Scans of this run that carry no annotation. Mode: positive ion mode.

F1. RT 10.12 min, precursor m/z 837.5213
mz:99.0797 i:10
mz:102.0666 i:23
mz:115.0749 i:13
mz:117.0900 i:22
mz:124.0799 i:37
mz:133.0853 i:100
mz:144.0765 i:18
mz:146.0932 i:19
mz:155.0982 i:14
mz:166.0906 i:10
mz:168.1070 i:12
mz:177.1126 i:35
mz:188.1032 i:14
mz:213.1604 i:9
mz:217.1541 i:17
mz:243.1341 i:13
mz:314.2065 i:11
mz:328.2247 i:10
mz:338.2061 i:12
mz:356.2175 i:47
mz:455.2858 i:30
mz:618.3500 i:10

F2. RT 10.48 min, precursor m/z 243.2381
mz:95.0839 i:18
mz:98.0583 i:14
mz:98.9836 i:27
mz:102.9318 i:12
mz:105.0693 i:15
mz:107.0486 i:14
mz:115.0534 i:18
mz:120.0799 i:95
mz:121.0820 i:16
mz:129.0662 i:40
mz:134.9769 i:33
mz:141.0681 i:31
mz:153.0683 i:21
mz:154.0734 i:28
mz:157.0430 i:19
mz:162.9734 i:29
mz:166.9725 i:16
mz:168.0084 i:16
mz:179.9981 i:16
mz:186.2222 i:100
mz:187.0449 i:13
mz:191.0828 i:19

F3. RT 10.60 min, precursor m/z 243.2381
mz:98.0589 i:24
mz:99.0615 i:6
mz:103.0527 i:23
mz:105.0722 i:6
mz:117.0687 i:7
mz:120.0801 i:35
mz:121.0853 i:14
mz:138.0920 i:7
mz:143.0855 i:28
mz:145.1004 i:6
mz:148.9589 i:6
mz:153.0639 i:14
mz:154.0747 i:13
mz:163.9882 i:7
mz:166.9742 i:7
mz:176.9475 i:7
mz:181.9954 i:7
mz:186.2218 i:100
mz:191.0883 i:6
mz:212.0814 i:6
mz:227.0968 i:6
mz:240.0976 i:6

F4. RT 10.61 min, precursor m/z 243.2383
mz:98.0592 i:13
mz:98.9847 i:6
mz:103.0558 i:13
mz:104.0541 i:5
mz:105.0702 i:12
mz:120.0807 i:36
mz:121.0840 i:11
mz:128.0611 i:11
mz:131.0848 i:6
mz:136.9310 i:9
mz:141.0688 i:7
mz:141.0961 i:6
mz:143.0829 i:6
mz:154.0738 i:11
mz:154.9392 i:6
mz:155.0741 i:7
mz:158.1107 i:6
mz:162.9735 i:10
mz:165.0674 i:8
mz:186.2213 i:100
mz:187.2228 i:36
mz:197.1548 i:6

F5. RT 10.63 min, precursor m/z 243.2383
mz:96.0737 i:4
mz:98.0579 i:11
mz:105.0695 i:7
mz:115.0532 i:4
mz:116.0637 i:4
mz:117.0688 i:5
mz:120.0802 i:20
mz:130.0767 i:6
mz:130.1588 i:5
mz:141.0719 i:5
mz:149.0270 i:4
mz:154.0749 i:9
mz:155.0588 i:4
mz:158.0567 i:5
mz:162.9739 i:6
mz:175.0363 i:4
mz:186.2217 i:100
mz:187.2237 i:11
mz:188.2250 i:6
mz:190.1006 i:4
mz:200.2359 i:6
mz:207.0628 i:4

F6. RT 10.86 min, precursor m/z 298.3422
mz:95.0115 i:13
mz:105.0733 i:11
mz:106.0478 i:12
mz:107.0885 i:10
mz:108.0500 i:10
mz:115.0535 i:13
mz:118.9217 i:25
mz:132.0387 i:13
mz:136.0908 i:10
mz:136.9303 i:35
mz:139.0361 i:12
mz:158.9636 i:13
mz:165.0931 i:14
mz:168.2151 i:11
mz:178.0779 i:12
mz:180.9826 i:11
mz:220.0890 i:12
mz:223.1335 i:11
mz:239.1634 i:17
mz:275.1494 i:11
mz:295.2264 i:100
mz:296.2362 i:27

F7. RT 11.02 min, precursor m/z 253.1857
mz:101.9485 i:30
mz:107.0482 i:42
mz:115.0033 i:32
mz:120.0531 i:23
mz:122.0703 i:36
mz:134.9562 i:21
mz:135.0429 i:40
mz:137.1332 i:26
mz:140.1102 i:28
mz:146.9243 i:22
mz:152.0614 i:31
mz:153.9947 i:41
mz:161.0349 i:29
mz:166.0755 i:24
mz:167.0841 i:45
mz:169.0947 i:30
mz:170.0953 i:22
mz:195.0755 i:28
mz:200.2359 i:100
mz:206.1577 i:26
mz:213.0895 i:29
mz:227.0581 i:25

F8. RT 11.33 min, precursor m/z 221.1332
mz:100.1130 i:10
mz:101.9502 i:10
mz:104.0033 i:16
mz:106.0350 i:17
mz:114.9492 i:11
mz:115.0511 i:19
mz:116.9702 i:16
mz:119.0434 i:9
mz:119.0580 i:10
mz:121.0777 i:16
mz:133.9576 i:10
mz:154.9704 i:16
mz:155.0814 i:16
mz:158.9659 i:7
mz:165.0891 i:7
mz:165.9244 i:8
mz:188.0039 i:7
mz:189.0645 i:8
mz:191.0853 i:100
mz:192.0889 i:41
mz:207.0316 i:7
mz:208.0382 i:8

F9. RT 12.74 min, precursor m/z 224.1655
mz:95.0850 i:100
mz:96.0865 i:8
mz:96.9367 i:7
mz:97.0992 i:20
mz:97.9395 i:8
mz:109.0974 i:10
mz:109.9686 i:10
mz:112.9526 i:15
mz:116.9719 i:12
mz:123.0905 i:12
mz:125.9402 i:7
mz:126.9776 i:12
mz:129.9734 i:8
mz:148.0751 i:12
mz:152.9530 i:14
mz:154.0655 i:8
mz:155.9723 i:14
mz:162.9501 i:11
mz:174.0067 i:8
mz:208.0383 i:7
mz:222.1574 i:10
mz:222.1906 i:6

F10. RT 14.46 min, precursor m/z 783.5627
mz:99.0794 i:4
mz:102.0665 i:2
mz:115.0745 i:2
mz:117.0903 i:6
mz:124.0794 i:2
mz:133.0853 i:7
mz:144.0769 i:5
mz:166.0897 i:5
mz:175.0337 i:3
mz:175.1330 i:2
mz:177.1113 i:5
mz:188.1031 i:6
mz:210.1167 i:2
mz:226.9524 i:2
mz:232.1299 i:2
mz:301.1416 i:3
mz:393.2972 i:100
mz:394.3003 i:23
mz:395.3035 i:3
mz:413.2657 i:54
mz:414.2694 i:12
mz:415.2732 i:2

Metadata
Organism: Photorhabdus or Xenorhabdus
Instrument: impact
Preparation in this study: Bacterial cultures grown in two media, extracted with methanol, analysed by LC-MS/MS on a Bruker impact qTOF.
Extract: methanol
Material: bacterial culture extract
Method: Bruker impact qTOF LC-MS/MS
Data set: PhotoXeno Thai screen
MassIVE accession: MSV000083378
